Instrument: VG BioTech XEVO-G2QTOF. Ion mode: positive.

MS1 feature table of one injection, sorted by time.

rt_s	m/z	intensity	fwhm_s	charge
478	110.524	2.7e2	1	-
479	159.965	2.9e2	1	-
480	113.016	3.3e2	1	-
480	111.522	5.5e2	3	-
480	110.521	3.4e2	0	-
480	141.984	3.0e2	1	-
480	184.986	6.5e2	2	-
481	169.978	2.9e2	1	-
481	158.000	3.6e2	2	-
481	158.004	3.7e2	3	-
481	112.519	3.4e2	0	-
481	110.520	3.1e2	1	-
481	139.990	4.0e2	4	-
482	171.150	4.3e2	2	-
482	111.522	4.6e2	0	-
482	186.982	3.2e2	4	-
482	182.985	4.6e2	4	-
482	137.987	3.8e2	1	-
483	182.987	5.5e2	1	-
483	159.965	2.6e2	5	-
483	139.988	4.4e2	1	-
483	112.519	2.8e2	2	-
483	111.521	4.6e2	2	-
483	200.996	2.8e2	1	-
484	169.978	2.6e2	3	-
484	113.016	3.4e2	3	-
485	199.990	4.0e2	1	-
485	171.993	4.0e2	3	-
485	112.519	3.2e2	1	-
485	110.521	3.6e2	2	-
485	176.971	2.7e2	1	-
486	111.524	3.7e2	1	-
486	128.951	5.3e2	1	-
486	186.985	2.7e2	1	-
486	113.965	3.1e2	1	-
486	171.151	2.9e2	1	-
487	154.991	4.3e2	2	-
487	113.017	4.1e2	1	-
487	182.986	5.7e2	2	-
487	137.989	3.0e2	1	-
